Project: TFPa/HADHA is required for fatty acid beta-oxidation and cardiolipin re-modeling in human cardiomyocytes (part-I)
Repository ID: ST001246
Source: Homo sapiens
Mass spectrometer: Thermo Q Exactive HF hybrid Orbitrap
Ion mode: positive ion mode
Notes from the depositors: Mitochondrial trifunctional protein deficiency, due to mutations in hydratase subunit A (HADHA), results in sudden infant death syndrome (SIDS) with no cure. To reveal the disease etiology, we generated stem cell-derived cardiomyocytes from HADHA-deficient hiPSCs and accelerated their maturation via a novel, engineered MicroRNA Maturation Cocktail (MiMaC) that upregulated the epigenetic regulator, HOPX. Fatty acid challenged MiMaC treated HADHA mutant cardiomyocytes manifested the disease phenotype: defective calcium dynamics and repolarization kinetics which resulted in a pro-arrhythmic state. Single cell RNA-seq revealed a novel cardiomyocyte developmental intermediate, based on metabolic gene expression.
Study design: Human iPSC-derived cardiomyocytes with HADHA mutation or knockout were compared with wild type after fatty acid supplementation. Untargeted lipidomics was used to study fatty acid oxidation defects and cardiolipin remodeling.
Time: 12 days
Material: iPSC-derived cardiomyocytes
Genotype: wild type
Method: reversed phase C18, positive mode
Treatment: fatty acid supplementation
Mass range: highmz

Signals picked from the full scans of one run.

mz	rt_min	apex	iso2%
1491.0090	8.86	1.4e6	47
1450.1467	8.86	4.1e5	-
1495.9492	8.87	2.5e6	-
1445.9470	8.87	1.4e6	43
1483.4512	8.87	3.0e5	-
1517.0228	8.87	2.7e5	-
1451.1974	8.88	2.8e5	-
1449.9813	8.90	6.8e7	42
1467.0070	8.90	6.5e7	44
1471.9601	8.90	4.9e7	46
1495.0367	8.90	1.1e6	42
1487.9320	8.90	1.1e6	58
1537.0832	8.90	8.6e5	58
1509.9110	8.90	5.3e5	-
1450.1950	8.90	4.7e5	-
1551.0966	8.90	4.0e5	45
1449.7669	8.90	3.9e5	-
1471.7434	8.90	3.5e5	-
1468.2268	8.90	3.4e5	-
1467.7924	8.90	3.0e5	-
1513.4176	8.90	3.0e5	-
1480.4446	8.90	3.0e5	-
1472.1792	8.90	2.9e5	39
1786.2234	8.90	2.8e5	-
1501.9183	8.91	2.7e5	-
1491.4363	8.92	2.6e5	-
1493.9398	8.94	4.3e6	-
1573.8843	8.94	4.8e5	-
1510.9137	8.94	3.9e5	71
1502.4266	8.94	3.6e5	-
1575.3838	8.94	2.6e5	-
1515.9253	8.95	1.9e6	51
1494.4438	8.95	1.6e6	12
1516.4267	8.95	1.0e6	-
1504.9329	8.95	9.4e5	-
1544.8993	8.95	2.7e5	-
1575.8868	8.96	5.5e5	29
1506.9418	8.96	4.3e5	-
1493.0224	8.99	3.3e6	35
1519.9572	8.99	1.0e6	41
1507.4499	8.99	4.2e5	-
1497.9758	8.99	2.3e6	47
1518.4424	8.99	4.5e5	-
1475.9934	9.00	3.0e6	-
1541.9425	9.00	5.4e5	55
1443.0078	9.21	2.9e5	40
1576.9024	9.21	4.6e5	-
1425.9802	9.21	3.0e5	35
1575.8991	9.22	4.7e5	-
1518.4429	9.22	4.7e5	-
1473.9768	9.23	4.7e6	48
1495.9543	9.23	2.1e6	52
1517.9413	9.23	1.4e6	51
1496.4606	9.23	5.6e5	-
1577.9029	9.23	4.0e5	31
1506.9492	9.23	3.4e5	-
1469.0228	9.25	7.0e6	44
1451.9964	9.25	6.5e6	44
1520.9555	9.25	5.6e5	-
1531.4512	9.25	3.6e5	-
1508.9630	9.25	3.5e5	-
1495.0386	9.26	4.2e6	40
1478.0105	9.26	3.9e6	45
1499.9919	9.26	2.7e6	51
1521.4644	9.26	2.7e5	-
1521.9727	9.29	1.4e6	45
1543.9578	9.29	7.9e5	45
1520.4584	9.29	4.4e5	-
1601.9158	9.29	3.3e5	99
1530.9493	9.29	2.6e5	97
1497.9736	9.55	4.2e5	-
1519.9592	9.56	4.0e5	-
1478.0043	9.56	3.9e5	-
1475.9949	9.58	7.7e5	-
1454.0135	9.58	6.6e5	41
1471.0403	9.58	6.4e5	39
1502.0099	9.60	7.7e5	52
1497.0561	9.60	7.5e5	-
1481.0324	9.60	6.8e5	17
1523.9873	9.60	4.7e5	52
1545.9747	9.60	3.6e5	-
1480.0286	9.61	7.6e5	-
1499.0612	9.61	2.7e5	-
1710.4815	10.36	9.7e5	73
1684.4661	10.36	4.8e5	70
1736.4970	10.38	1.1e6	77
1762.5120	10.38	6.4e5	76
1788.5275	10.41	2.7e5	77
1764.5243	10.70	3.4e5	-
1662.4784	10.71	1.3e6	70
1636.4633	10.71	2.6e5	61
1690.5002	10.71	2.1e6	-
1657.5231	10.71	3.1e5	69
1480.3262	10.71	3.1e5	55
1692.5060	10.71	2.7e5	-
1714.5095	10.72	3.7e6	73
1688.4942	10.72	2.9e6	-
1691.5032	10.72	8.7e5	-
1709.5548	10.72	8.0e5	73
1683.5396	10.72	6.6e5	69
1324.1896	10.72	5.0e5	51
1506.3413	10.72	4.2e5	63
1740.5247	10.73	2.8e6	-
1742.5308	10.73	2.1e6	14
1735.5699	10.73	5.6e5	76
1319.2345	10.73	3.8e5	47
1533.3602	10.73	2.7e5	23
1741.5278	10.75	3.3e6	-
1766.5401	10.75	1.4e6	77
1298.1739	10.75	3.5e5	46
1792.5568	10.78	5.0e5	80
1744.5598	11.11	9.6e5	75
1718.5444	11.11	5.5e5	74
1770.5752	11.12	8.7e5	83
1796.5905	11.12	5.1e5	80
1380.2551	11.21	4.8e5	53
1429.3387	11.21	4.8e5	-
1432.2870	11.23	2.4e6	59
1428.3357	11.23	8.7e5	-
1427.3328	11.24	8.3e5	-
1495.2742	11.57	3.3e5	62
1453.2937	11.58	3.8e5	-
1441.3247	11.58	5.7e5	-
1433.1955	11.59	4.2e5	-
1432.0931	11.59	3.8e5	-
1432.1948	11.62	4.8e5	-
1431.3621	11.62	1.6e8	59
1414.3344	11.62	9.6e6	57
1432.5748	11.62	9.1e5	-
1431.1501	11.62	8.6e5	68
1436.3115	11.63	3.6e7	60
1454.2914	11.63	2.8e5	-
1431.5737	11.63	4.7e5	-
1436.1024	11.65	2.5e5	-
1494.2701	11.65	4.6e5	79
1452.2911	11.65	3.7e5	-
1281.0559	12.06	6.7e5	45
1286.0098	12.06	2.6e5	44
1263.1909	12.15	1.6e6	-
1266.1991	12.15	2.7e5	-
1264.1933	12.16	1.6e6	-
1331.2526	12.22	6.5e6	55
1336.2008	12.22	4.4e5	56
1399.3157	12.27	4.8e6	61
1404.2623	12.27	3.7e5	66
1467.3776	12.32	8.4e5	69
